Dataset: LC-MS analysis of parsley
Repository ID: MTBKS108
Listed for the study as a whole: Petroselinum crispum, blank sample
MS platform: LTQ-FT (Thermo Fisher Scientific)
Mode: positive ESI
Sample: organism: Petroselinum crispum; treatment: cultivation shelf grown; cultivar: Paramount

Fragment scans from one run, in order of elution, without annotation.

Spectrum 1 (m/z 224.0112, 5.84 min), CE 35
{"msms": {"149.013": 33, "152.178": 34, "152.967": 37, "162.799": 65, "177.168": 53, "177.930": 80, "182.894": 999, "200.774": 103, "205.050": 86, "206.024": 136, "207.059": 247, "208.106": 142, "209.181": 32}}

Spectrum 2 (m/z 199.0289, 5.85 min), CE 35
{"msms": {"66.992": 41, "69.000": 97, "72.064": 41, "79.032": 56, "81.000": 108, "83.040": 208, "93.055": 89, "94.925": 98, "96.983": 198, "100.019": 74, "107.067": 99, "109.046": 43, "111.094": 136, "113.975": 67, "121.015": 116, "125.063": 34, "128.084": 67, "156.106": 33, "157.909": 999, "163.133": 42, "171.096": 38, "181.036": 68}}

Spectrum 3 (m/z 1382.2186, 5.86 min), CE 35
{"msms": {"1352.496": 999}}

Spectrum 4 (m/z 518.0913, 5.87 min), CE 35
{"msms": {"233.818": 79, "249.247": 204, "324.265": 170, "398.927": 249, "405.654": 104, "412.204": 229, "454.721": 307, "471.733": 94, "475.023": 491, "476.180": 210, "477.136": 419, "494.418": 560, "499.332": 348, "500.169": 153, "500.884": 132, "506.250": 218, "508.853": 763, "512.688": 999}}

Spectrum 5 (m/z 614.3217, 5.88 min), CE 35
{"msms": {"478.958": 337, "525.902": 160, "539.259": 999, "552.377": 479, "555.095": 194, "559.540": 552, "561.661": 634, "567.928": 423, "569.600": 347, "570.502": 589, "573.160": 194, "575.151": 329, "589.976": 509, "596.600": 218, "597.201": 157, "600.031": 130}}

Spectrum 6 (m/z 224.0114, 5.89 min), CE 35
{"msms": {"147.048": 46, "153.000": 77, "176.941": 44, "182.953": 999, "195.040": 49, "196.190": 50, "200.896": 111, "205.002": 109, "206.139": 125, "207.126": 152, "208.072": 117, "210.042": 36}}

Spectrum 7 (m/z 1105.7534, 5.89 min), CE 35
{"msms": {"1087.984": 999}}

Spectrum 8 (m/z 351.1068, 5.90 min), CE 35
{"msms": {"108.986": 805, "126.971": 999, "147.060": 181, "165.133": 73, "169.105": 90, "187.030": 857, "205.036": 89, "243.071": 478, "255.228": 283, "264.264": 86, "283.196": 123, "288.717": 155, "291.161": 144, "298.069": 104, "305.311": 259, "308.237": 62, "309.101": 228, "309.914": 341, "323.121": 242, "331.165": 140, "332.380": 106, "333.295": 455}}

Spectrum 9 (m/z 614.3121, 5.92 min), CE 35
{"msms": {"347.738": 295, "431.909": 128, "463.074": 450, "503.234": 138, "506.203": 708, "526.814": 624, "534.304": 83, "539.931": 119, "546.304": 246, "568.221": 945, "571.590": 730, "585.555": 192, "595.496": 753, "600.711": 999, "605.746": 780}}

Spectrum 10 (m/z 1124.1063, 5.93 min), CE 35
{"msms": {"635.124": 383, "666.003": 999, "768.047": 324, "780.379": 151, "990.101": 272, "991.221": 624, "992.410": 333, "1029.692": 162, "1105.710": 478, "1115.718": 544}}

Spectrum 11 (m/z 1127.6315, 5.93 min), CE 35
{"msms": {"896.074": 999, "1084.442": 232, "1087.631": 782, "1117.625": 250}}

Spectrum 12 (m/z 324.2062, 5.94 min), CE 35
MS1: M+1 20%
{"msms": {"211.970": 32, "213.130": 35, "268.164": 592, "269.142": 999, "306.971": 38}}

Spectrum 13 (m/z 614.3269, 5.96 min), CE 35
{"msms": {"188.948": 423, "415.503": 520, "470.285": 520, "480.170": 254, "482.258": 370, "489.590": 579, "511.326": 471, "520.250": 227, "549.794": 373, "552.979": 529, "563.148": 446, "567.775": 250, "571.284": 250, "576.988": 650, "591.428": 281, "595.898": 832, "596.950": 999, "598.288": 477, "600.522": 197, "602.375": 843}}

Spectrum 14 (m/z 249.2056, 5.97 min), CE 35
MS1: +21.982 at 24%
{"msms": {"114.962": 366, "117.026": 135, "158.833": 41, "173.012": 999, "175.045": 139, "193.114": 39, "203.098": 141, "205.108": 50, "207.133": 56, "207.964": 112, "209.007": 51, "221.108": 56, "231.079": 296}}

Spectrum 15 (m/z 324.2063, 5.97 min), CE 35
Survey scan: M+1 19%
{"msms": {"268.159": 501, "269.161": 999, "297.206": 33, "307.109": 38}}

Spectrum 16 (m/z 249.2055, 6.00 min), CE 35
{"msms": {"100.942": 52, "114.930": 287, "117.009": 118, "173.031": 999, "174.965": 120, "193.046": 55, "203.071": 130, "205.005": 49, "207.943": 34, "209.040": 32, "220.896": 49, "231.077": 204}}

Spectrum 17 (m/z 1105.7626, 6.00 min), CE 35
{"msms": {"1026.688": 180, "1063.584": 384, "1085.421": 999}}

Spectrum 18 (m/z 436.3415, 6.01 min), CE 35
{"msms": {"279.015": 30, "390.954": 999, "395.027": 140, "395.972": 30, "414.752": 31, "418.222": 100, "418.918": 35, "427.364": 39, "428.089": 31}}

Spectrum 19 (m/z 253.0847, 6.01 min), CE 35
{"msms": {"98.954": 43, "147.148": 79, "150.976": 396, "152.977": 40, "163.075": 47, "175.115": 45, "176.837": 161, "197.073": 207, "199.130": 48, "209.094": 44, "211.196": 170, "212.063": 333, "217.205": 51, "223.137": 58, "225.111": 262, "227.824": 41, "230.009": 66, "231.844": 63, "233.023": 69, "234.884": 999, "236.007": 124, "238.085": 108}}

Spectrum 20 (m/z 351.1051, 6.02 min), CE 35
{"msms": {"109.024": 815, "127.006": 999, "147.007": 236, "187.029": 805, "189.172": 274, "207.045": 123, "209.053": 118, "243.001": 337, "253.212": 137, "254.944": 96, "261.165": 106, "267.250": 71, "272.984": 111, "291.119": 77, "305.113": 324, "307.294": 151, "309.746": 543, "315.284": 142, "323.017": 149, "324.069": 142, "325.895": 82, "333.016": 576}}

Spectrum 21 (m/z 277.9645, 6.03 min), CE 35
{"msms": {"181.221": 46, "202.916": 35, "218.169": 60, "231.158": 82, "231.813": 61, "233.134": 53, "235.156": 999, "236.286": 205, "237.051": 632, "249.055": 62, "249.960": 91, "259.057": 176, "259.983": 168, "261.234": 37}}

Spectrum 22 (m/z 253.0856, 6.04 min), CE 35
{"msms": {"90.986": 39, "99.032": 114, "133.085": 47, "147.137": 73, "148.987": 37, "151.044": 577, "165.151": 50, "175.033": 46, "176.961": 81, "183.053": 62, "192.922": 52, "195.111": 39, "197.204": 329, "206.952": 160, "209.979": 63, "212.045": 455, "217.200": 77, "225.034": 371, "232.148": 59, "234.971": 999, "235.918": 50, "238.193": 113}}

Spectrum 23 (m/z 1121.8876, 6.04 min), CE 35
{"msms": {"327.763": 39, "678.210": 66, "746.164": 38, "765.913": 141, "770.012": 34, "778.219": 61, "779.098": 58, "790.192": 112, "858.178": 36, "870.307": 31, "877.459": 88, "878.113": 285, "879.144": 92, "890.114": 460, "990.120": 999, "991.298": 77}}

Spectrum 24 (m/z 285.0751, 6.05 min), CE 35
{"msms": {"123.039": 69, "125.067": 53, "132.958": 60, "147.038": 44, "153.010": 60, "161.112": 42, "167.062": 68, "187.013": 79, "211.202": 159, "213.143": 49, "222.950": 80, "225.134": 131, "238.924": 157, "241.136": 72, "242.011": 80, "244.004": 466, "255.758": 65, "258.223": 647, "267.187": 446, "270.158": 999, "271.136": 93, "283.074": 69}}

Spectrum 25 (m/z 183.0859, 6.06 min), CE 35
{"msms": {"141.860": 999, "147.031": 51, "165.045": 90}}

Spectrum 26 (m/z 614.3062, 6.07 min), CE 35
{"msms": {"222.138": 422, "287.086": 169, "479.470": 96, "497.076": 342, "499.868": 273, "539.875": 254, "553.613": 188, "557.326": 249, "565.910": 205, "568.759": 466, "571.735": 447, "574.055": 148, "576.185": 208, "582.312": 353, "593.355": 687, "595.578": 233, "596.261": 549, "597.836": 999, "599.034": 188, "602.429": 431, "605.812": 185}}

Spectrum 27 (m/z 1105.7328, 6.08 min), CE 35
{"msms": {"898.569": 227, "1091.731": 999}}

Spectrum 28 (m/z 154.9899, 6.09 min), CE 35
{"msms": {"113.886": 999}}

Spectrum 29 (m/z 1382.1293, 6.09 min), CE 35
{"msms": {"1323.710": 999}}

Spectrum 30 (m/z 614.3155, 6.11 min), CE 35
{"msms": {"286.151": 165, "299.128": 78, "359.367": 174, "463.905": 284, "521.800": 475, "523.354": 713, "553.416": 217, "555.020": 503, "567.259": 657, "569.102": 459, "593.198": 999, "595.969": 478, "596.633": 205}}

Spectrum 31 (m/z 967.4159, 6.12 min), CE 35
{"msms": {"861.683": 271, "866.423": 999, "903.977": 299, "949.046": 136, "954.938": 125}}

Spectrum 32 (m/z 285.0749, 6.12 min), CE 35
{"msms": {"124.994": 106, "160.923": 154, "166.916": 114, "169.152": 105, "198.039": 145, "211.077": 122, "213.064": 132, "223.070": 327, "225.128": 225, "227.054": 97, "229.263": 112, "235.197": 118, "242.141": 111, "243.070": 334, "243.968": 593, "248.100": 96, "258.141": 819, "266.258": 322, "267.122": 713, "270.134": 999, "271.136": 169, "283.116": 169}}

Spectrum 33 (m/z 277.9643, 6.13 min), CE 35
{"msms": {"163.084": 33, "174.955": 34, "201.075": 38, "203.191": 51, "217.254": 38, "218.124": 30, "219.189": 49, "221.159": 32, "232.014": 121, "232.923": 38, "233.950": 81, "235.232": 999, "237.078": 603, "241.266": 79, "244.293": 43, "249.178": 94, "250.262": 48, "257.315": 40, "259.250": 192, "260.006": 258, "263.221": 38, "264.772": 35}}

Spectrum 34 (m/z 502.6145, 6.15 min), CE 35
{"msms": {"213.093": 175, "330.013": 195, "351.038": 302, "371.673": 87, "396.333": 267, "410.291": 189, "414.770": 644, "416.356": 180, "422.753": 237, "428.167": 131, "440.650": 347, "457.211": 87, "460.677": 87, "476.044": 116, "478.991": 277, "482.050": 145, "483.912": 999, "484.679": 472, "485.424": 478, "493.137": 390}}

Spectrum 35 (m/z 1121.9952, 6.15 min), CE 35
{"msms": {"443.227": 76, "767.309": 45, "777.955": 72, "779.233": 86, "836.394": 40, "858.140": 85, "878.137": 230, "879.164": 89, "890.112": 471, "970.233": 64, "990.158": 999, "991.312": 145}}

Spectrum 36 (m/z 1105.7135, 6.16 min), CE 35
{"msms": {"974.730": 193, "1087.396": 834, "1092.437": 999, "1098.389": 770}}

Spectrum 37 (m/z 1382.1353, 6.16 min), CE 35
{"msms": {"1053.950": 999}}

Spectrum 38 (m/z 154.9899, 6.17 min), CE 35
{"msms": {"113.871": 999}}

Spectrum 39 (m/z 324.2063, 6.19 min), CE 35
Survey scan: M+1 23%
{"msms": {"212.102": 34, "268.159": 999}}

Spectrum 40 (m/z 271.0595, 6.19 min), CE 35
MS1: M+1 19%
{"msms": {"119.031": 177, "120.988": 205, "145.002": 66, "147.090": 112, "153.001": 999, "154.000": 84, "161.194": 51, "163.008": 101, "172.962": 75, "187.123": 79, "201.049": 57, "202.963": 694, "211.156": 50, "215.152": 84, "225.025": 209, "227.034": 102, "229.134": 378, "230.064": 464, "235.132": 68, "243.085": 343, "253.097": 499, "253.912": 50}}

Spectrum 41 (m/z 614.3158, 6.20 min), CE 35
{"msms": {"400.195": 471, "404.143": 201, "443.761": 148, "497.921": 161, "515.676": 999, "527.937": 117, "535.099": 592, "546.392": 629, "555.929": 257, "557.590": 420, "561.286": 719, "569.108": 175, "570.702": 278, "573.199": 741, "578.684": 633, "586.751": 460, "589.665": 654, "595.840": 936, "597.277": 184, "599.624": 365}}

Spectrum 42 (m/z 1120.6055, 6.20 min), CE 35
{"msms": {"778.274": 608, "878.004": 242, "990.121": 999, "1090.415": 198, "1111.309": 440}}

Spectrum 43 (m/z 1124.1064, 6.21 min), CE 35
{"msms": {"779.091": 395, "792.689": 89, "878.872": 244, "879.775": 210, "892.579": 170, "905.840": 147, "991.282": 999, "1054.358": 237, "1105.332": 199}}

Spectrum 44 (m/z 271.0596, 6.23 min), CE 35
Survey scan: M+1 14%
{"msms": {"118.958": 87, "121.002": 95, "144.912": 101, "147.139": 74, "152.992": 999, "154.080": 64, "162.878": 51, "188.996": 88, "196.911": 92, "203.058": 538, "208.847": 57, "214.144": 59, "215.117": 42, "224.997": 227, "226.167": 47, "227.201": 45, "229.144": 310, "229.948": 206, "234.285": 42, "241.952": 45, "243.062": 235, "253.191": 418}}

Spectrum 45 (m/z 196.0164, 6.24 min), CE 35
{"msms": {"138.037": 612, "139.054": 108, "151.974": 60, "154.900": 999, "178.125": 81}}

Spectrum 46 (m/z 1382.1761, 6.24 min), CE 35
{"msms": {"1128.728": 999}}

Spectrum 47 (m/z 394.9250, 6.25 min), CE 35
{"msms": {"131.092": 178, "160.988": 127, "166.863": 144, "207.016": 137, "292.239": 278, "293.218": 193, "310.872": 315, "323.011": 128, "335.119": 247, "339.042": 191, "348.775": 126, "349.878": 209, "351.344": 126, "352.291": 171, "354.330": 147, "356.284": 179, "365.187": 167, "371.965": 141, "374.971": 214, "376.240": 202, "377.087": 999, "385.122": 294}}

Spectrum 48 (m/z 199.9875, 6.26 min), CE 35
{"msms": {"158.873": 999}}

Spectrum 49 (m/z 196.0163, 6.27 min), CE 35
{"msms": {"138.074": 661, "139.074": 121, "151.058": 43, "151.943": 50, "154.907": 999, "172.917": 37, "177.078": 31, "178.006": 69}}

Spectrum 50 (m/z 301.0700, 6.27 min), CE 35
{"msms": {"258.921": 33, "259.865": 64, "282.214": 49, "283.102": 62, "286.140": 999, "287.130": 115}}

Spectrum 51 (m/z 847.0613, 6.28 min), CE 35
{"msms": {"712.076": 384, "779.683": 954, "808.534": 81, "833.462": 264, "839.907": 999, "841.541": 377}}

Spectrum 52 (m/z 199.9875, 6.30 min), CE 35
{"msms": {"158.905": 999}}

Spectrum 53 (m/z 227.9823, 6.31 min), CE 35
{"msms": {"186.861": 999}}

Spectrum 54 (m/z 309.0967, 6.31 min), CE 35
{"msms": {"97.005": 97, "127.029": 999, "146.985": 442, "165.005": 268, "171.049": 88, "181.200": 89, "196.857": 116, "198.990": 136, "203.060": 108, "208.877": 93, "213.165": 81, "217.040": 105, "227.262": 103, "231.027": 136, "237.207": 85, "243.184": 267, "252.973": 73, "255.208": 89, "267.982": 108, "273.099": 225, "281.167": 145, "291.127": 509}}

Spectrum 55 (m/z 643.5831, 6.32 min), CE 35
{"msms": {"284.228": 151, "364.678": 96, "478.765": 233, "513.679": 223, "567.878": 105, "597.318": 865, "599.123": 356, "603.120": 611, "614.852": 76, "619.795": 461, "620.695": 911, "622.233": 999, "625.412": 952, "628.558": 337, "631.735": 292}}

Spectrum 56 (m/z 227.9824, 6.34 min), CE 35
{"msms": {"186.888": 999, "210.058": 30}}

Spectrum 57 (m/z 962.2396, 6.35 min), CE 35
{"msms": {"586.157": 500, "726.799": 169, "880.477": 134, "915.677": 144, "936.726": 311, "943.485": 999}}

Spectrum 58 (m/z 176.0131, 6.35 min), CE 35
{"msms": {"130.001": 178, "133.941": 39, "134.993": 254, "137.057": 31, "147.069": 66, "147.992": 171, "152.982": 39, "154.826": 34, "157.895": 999, "161.043": 36}}

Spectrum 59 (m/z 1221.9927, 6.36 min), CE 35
{"msms": {"666.115": 31, "765.765": 71, "776.267": 33, "778.100": 76, "779.191": 53, "858.224": 40, "866.249": 70, "878.145": 168, "879.300": 67, "890.039": 186, "970.335": 62, "978.204": 131, "979.091": 59, "990.176": 577, "1090.108": 999, "1091.228": 99}}

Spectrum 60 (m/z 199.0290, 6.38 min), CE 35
{"msms": {"69.022": 76, "72.029": 38, "80.958": 71, "82.930": 167, "86.101": 34, "93.056": 71, "94.911": 93, "97.066": 148, "100.052": 33, "107.031": 91, "110.911": 155, "114.107": 66, "121.002": 91, "127.967": 46, "157.885": 999, "163.061": 40, "180.047": 36, "181.011": 82}}

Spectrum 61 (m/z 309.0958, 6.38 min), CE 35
{"msms": {"96.997": 109, "99.110": 89, "119.090": 71, "126.982": 999, "146.979": 278, "165.002": 258, "169.114": 87, "175.157": 114, "197.163": 162, "199.095": 107, "203.064": 176, "209.003": 104, "231.018": 222, "243.221": 181, "244.993": 180, "249.153": 78, "262.954": 161, "267.822": 220, "273.153": 123, "281.258": 82, "291.180": 582, "294.038": 70}}

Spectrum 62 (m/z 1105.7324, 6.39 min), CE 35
{"msms": {"363.667": 999}}

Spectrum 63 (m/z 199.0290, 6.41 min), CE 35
{"msms": {"67.000": 36, "69.007": 114, "72.066": 47, "79.036": 59, "81.032": 126, "83.061": 193, "83.946": 39, "86.024": 34, "93.064": 127, "95.043": 119, "96.124": 31, "97.054": 186, "99.883": 75, "107.009": 136, "111.058": 128, "121.081": 114, "125.129": 47, "128.042": 60, "135.068": 43, "157.988": 999, "163.100": 44, "181.166": 76}}
